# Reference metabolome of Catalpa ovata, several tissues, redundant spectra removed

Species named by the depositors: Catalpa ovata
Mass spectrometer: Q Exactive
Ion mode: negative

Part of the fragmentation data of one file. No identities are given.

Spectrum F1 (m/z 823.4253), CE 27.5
61.987:999 63.991:90 71.012:80 83.049:83 96.959:57 197.118:69 209.118:341 227.129:119 291.197:79 309.207:226 445.207:65 487.343:81 590.211:58 823.424:162

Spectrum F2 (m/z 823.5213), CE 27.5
71.013:89 85.028:105 101.023:80 171.102:224 211.133:106 235.082:194 253.093:339 277.217:999 278.221:87 293.212:143 295.228:90 309.207:187 311.223:119 327.217:777

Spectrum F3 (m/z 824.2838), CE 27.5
59.012:35 61.987:47 71.012:43 73.028:20 85.028:30 99.008:21 101.023:30 113.023:29 137.023:999 138.027:40 145.029:24 161.024:47 761.288:187 762.295:31

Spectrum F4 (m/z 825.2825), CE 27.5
59.013:53 61.987:49 71.013:59 99.008:57 145.028:46 158.036:189 159.044:78 160.015:53 161.024:50 175.039:74 202.027:999 203.033:102 563.248:101 825.281:663

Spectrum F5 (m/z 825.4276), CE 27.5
60.992:189 87.008:33 88.003:43 88.987:999 89.023:229

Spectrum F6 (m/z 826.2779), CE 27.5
59.012:21 71.013:26 73.028:22 89.023:22 99.008:71 113.023:29 132.044:34 159.032:130 160.039:999 161.043:59 477.198:26 782.288:92 826.277:143

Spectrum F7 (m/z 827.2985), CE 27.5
59.013:52 61.987:41 71.013:67 85.028:41 101.023:38 145.028:46 158.036:196 159.044:80 161.023:71 179.034:40 202.027:999 203.033:101 503.338:51 827.297:590

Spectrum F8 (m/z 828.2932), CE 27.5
59.012:23 71.012:30 101.023:26 132.044:38 159.032:141 160.039:999 161.043:45 461.200:33 479.214:42 784.303:129 785.305:22 828.294:166

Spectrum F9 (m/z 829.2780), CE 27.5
59.013:23 146.036:372 161.060:123 164.047:255 179.071:999 180.074:53 269.103:30 401.144:34

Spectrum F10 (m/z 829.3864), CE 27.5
59.013:390 61.987:275 71.013:302 89.023:250 101.023:196 109.065:382 163.112:211 207.102:999 223.134:505 225.113:592 397.135:263 413.233:158 811.377:331 829.386:558

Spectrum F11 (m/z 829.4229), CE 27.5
60.992:174 61.987:542 88.003:27 88.987:999 89.023:67 209.118:20

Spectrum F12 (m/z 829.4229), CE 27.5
60.992:174 61.987:542 88.003:27 88.987:999 89.023:67 209.118:20

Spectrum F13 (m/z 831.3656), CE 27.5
59.013:544 71.013:443 89.023:270 101.023:218 109.065:380 125.096:288 163.112:239 207.102:900 209.118:271 225.113:438 787.341:323 813.356:999 814.359:260 831.365:433

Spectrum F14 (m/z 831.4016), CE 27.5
59.013:162 61.987:89 71.013:146 83.049:61 89.023:125 101.023:123 113.023:67 195.139:58 205.123:50 209.118:999 223.133:540 227.128:135 397.135:320 415.146:89

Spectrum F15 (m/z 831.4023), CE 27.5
59.013:191 71.013:170 83.049:59 89.023:135 101.023:131 113.023:79 195.138:81 205.123:75 209.118:999 223.134:707 227.128:152 397.135:366 415.146:101 621.277:67

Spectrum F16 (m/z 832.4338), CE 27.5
61.987:999

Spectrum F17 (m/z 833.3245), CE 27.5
59.012:260 71.013:321 85.028:266 89.023:195 99.008:254 113.023:430 133.028:471 135.044:257 161.024:999 179.034:217 202.063:187 327.160:139 671.293:219 833.322:818

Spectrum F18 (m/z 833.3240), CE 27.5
71.013:247 85.028:199 113.023:335 133.029:490 135.044:152 161.024:999 202.063:170 241.098:366 283.133:159 315.135:633 461.203:598 517.183:252 671.292:711 833.319:515

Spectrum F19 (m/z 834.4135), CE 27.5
61.987:999

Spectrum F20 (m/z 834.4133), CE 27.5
61.987:999

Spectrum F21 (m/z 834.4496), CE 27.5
61.987:999

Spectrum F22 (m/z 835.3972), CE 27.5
59.013:99 71.013:83 83.049:62 89.023:76 101.023:62 113.023:39 125.023:24 163.112:47 165.128:23 209.118:999 210.121:54 227.128:139 397.135:174 415.145:50

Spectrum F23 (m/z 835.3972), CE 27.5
59.013:88 71.012:82 83.049:55 89.023:72 101.023:62 113.023:33 125.023:31 163.112:40 165.128:28 209.118:999 210.121:62 227.128:156 397.135:191 415.145:56

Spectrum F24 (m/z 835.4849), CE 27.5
59.012:48 61.987:204 71.013:48 78.958:56 96.959:808 109.065:68 111.080:58 197.117:266 253.093:152 289.181:999 290.184:80 291.196:139 307.190:46 309.207:429

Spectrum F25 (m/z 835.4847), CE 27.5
59.013:53 61.987:177 71.012:54 78.958:48 96.959:527 109.065:78 111.080:59 197.118:310 253.093:152 289.181:999 290.185:86 291.197:158 307.191:44 309.207:448

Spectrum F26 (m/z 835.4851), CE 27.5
59.012:131 61.987:125 71.013:122 111.080:166 197.118:977 209.118:247 211.133:178 245.191:175 253.093:374 263.202:136 289.181:905 291.197:352 307.192:780 309.207:999

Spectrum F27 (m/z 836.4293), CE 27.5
61.987:999

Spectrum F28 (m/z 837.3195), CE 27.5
59.012:215 71.013:149 89.023:94 101.023:86 111.044:85 134.060:150 137.024:111 171.102:101 229.098:83 301.119:139 416.161:115 805.294:373 806.297:98 837.319:999

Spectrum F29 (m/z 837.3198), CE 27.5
59.012:133 61.987:109 71.012:109 89.023:77 99.925:110 101.023:65 116.927:999 117.927:80 134.060:117 161.023:84 301.119:75 416.161:74 805.292:206 837.319:747

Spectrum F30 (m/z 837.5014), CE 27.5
59.012:142 71.012:121 101.023:116 111.080:156 195.138:107 197.118:410 201.112:204 253.093:238 289.181:262 291.196:999 293.212:577 294.216:97 307.192:167 309.207:366

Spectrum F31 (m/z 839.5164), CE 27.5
71.013:54 101.023:58 171.102:138 195.139:71 211.133:143 229.144:95 235.082:66 253.093:327 293.212:999 294.216:100 309.207:71 327.218:748 328.221:65 563.307:61

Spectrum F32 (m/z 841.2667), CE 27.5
59.013:110 61.987:83 71.013:138 85.028:93 101.023:56 113.023:164 133.029:470 135.044:114 161.024:999 179.034:69 487.343:143 649.394:86 679.236:204 841.268:249

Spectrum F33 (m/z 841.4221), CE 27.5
59.013:102 61.987:126 71.012:115 71.049:113 98.990:108 118.980:137 142.980:324 145.029:156 160.991:133 161.024:132 179.001:912 473.327:309 517.317:338 841.424:999

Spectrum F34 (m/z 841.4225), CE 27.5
59.013:167 61.987:132 71.013:138 117.033:259 119.049:155 145.029:999 161.024:100 163.039:136 307.082:326 469.293:157 487.344:371 533.239:256 649.396:160 841.431:376

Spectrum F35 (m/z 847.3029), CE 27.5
71.013:131 85.028:111 96.959:182 113.023:211 132.021:236 134.036:265 150.031:164 160.016:971 165.055:111 175.039:999 193.050:246 623.236:93 651.230:144 799.282:249

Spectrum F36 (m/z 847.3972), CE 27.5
59.013:451 71.013:627 73.028:306 85.028:288 89.023:622 99.008:999 113.023:600 121.101:228 149.045:480 161.045:231 165.091:443 191.055:271 459.187:524 477.198:215

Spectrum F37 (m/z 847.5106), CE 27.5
78.958:152 110.984:100 167.010:92 185.022:22 255.233:999 256.236:90 423.252:676 424.255:93

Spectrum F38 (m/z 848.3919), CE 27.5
61.987:999 96.959:72

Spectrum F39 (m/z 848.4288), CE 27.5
61.987:999

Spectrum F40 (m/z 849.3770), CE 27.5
59.013:207 61.987:65 71.013:200 85.028:64 89.023:122 101.023:137 113.023:90 161.024:89 163.112:52 179.107:54 197.118:534 209.118:427 347.170:60 849.376:999

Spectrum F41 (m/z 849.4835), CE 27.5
59.013:145 71.012:144 89.023:102 97.065:47 101.024:94 113.023:40 151.112:125 169.123:360 213.113:45 255.233:474 256.236:96 423.250:38 424.254:64 849.484:999

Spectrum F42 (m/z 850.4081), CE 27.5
61.987:999

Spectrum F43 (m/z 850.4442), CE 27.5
61.987:999

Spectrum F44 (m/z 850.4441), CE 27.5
61.987:999

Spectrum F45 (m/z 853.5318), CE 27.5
71.013:51 97.065:49 101.023:46 171.102:89 193.123:71 195.138:89 223.134:58 225.149:94 253.093:287 275.202:64 293.212:999 294.216:97 341.233:702 342.236:65

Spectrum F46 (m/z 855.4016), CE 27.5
71.013:302 72.992:195 75.007:242 85.028:214 87.008:90 99.007:142 101.023:121 113.023:303 161.024:99 193.035:135 337.077:483 499.306:115 517.317:212 855.403:999

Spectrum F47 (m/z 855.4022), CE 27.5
71.013:339 72.992:170 75.007:203 85.028:236 87.007:91 99.008:127 101.023:98 113.023:304 161.024:90 193.035:92 337.077:370 499.306:108 517.317:205 855.403:999

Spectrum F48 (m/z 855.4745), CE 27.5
61.987:57 71.012:30 85.028:21 161.024:26 633.401:999 634.404:198 675.412:20

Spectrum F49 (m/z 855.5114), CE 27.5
101.023:81 111.081:80 116.927:276 171.102:232 209.118:163 211.134:154 229.144:110 253.093:274 291.197:917 292.200:84 293.213:90 309.208:123 327.218:999 328.221:123

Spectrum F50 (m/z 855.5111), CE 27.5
71.013:72 85.028:100 171.102:291 197.118:294 211.133:202 229.144:102 235.082:93 253.093:361 291.197:256 309.207:905 310.211:73 327.218:999 328.221:76 563.307:67

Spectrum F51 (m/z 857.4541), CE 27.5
61.987:173 71.012:60 89.023:33 101.023:46 113.023:83 161.024:70 161.044:46 485.327:81 503.338:999 504.341:152 545.346:39 549.234:39 665.389:32 797.432:65

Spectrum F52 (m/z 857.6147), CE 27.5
487.343:999 488.346:134

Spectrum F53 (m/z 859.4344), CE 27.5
61.987:100 71.013:62 88.987:26 89.023:43 145.029:40 161.024:39 179.056:40 437.308:43 455.317:47 499.306:35 517.316:169 518.320:35 679.370:999 680.373:223

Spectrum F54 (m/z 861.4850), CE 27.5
71.013:295 89.023:234 97.028:135 101.023:208 109.065:335 113.023:126 125.024:85 163.112:182 207.102:999 225.113:375 255.233:802 397.135:539 415.146:135 861.485:579

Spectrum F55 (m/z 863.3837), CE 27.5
61.987:999 71.012:88 75.007:285 88.987:203 89.023:77 101.023:78 195.138:73 223.134:927 224.137:73 397.135:283 603.266:149 621.277:217 827.403:140 863.382:407

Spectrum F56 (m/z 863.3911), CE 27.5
71.012:178 73.028:24 85.028:52 89.023:166 99.008:60 101.023:112 113.023:85 119.034:62 149.045:22 165.091:62 345.155:999 346.158:90 517.229:78

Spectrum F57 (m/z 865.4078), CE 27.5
61.987:125 71.013:210 89.023:179 101.023:163 109.065:285 163.112:207 207.102:738 209.118:999 225.113:384 227.128:126 397.135:293 797.360:165 815.372:174 833.381:342

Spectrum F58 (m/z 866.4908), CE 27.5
61.987:999

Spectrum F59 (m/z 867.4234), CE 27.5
71.013:100 83.049:52 89.023:85 101.023:69 113.023:38 161.024:28 163.112:43 165.128:28 209.118:999 210.121:63 227.128:154 379.124:28 397.135:201 415.146:50

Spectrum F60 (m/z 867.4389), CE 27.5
61.987:165 71.013:53 85.028:31 101.023:50 113.023:35 116.927:63 133.028:22 161.024:36 179.034:21 203.055:21 213.150:26 487.343:999 488.346:158 529.352:30
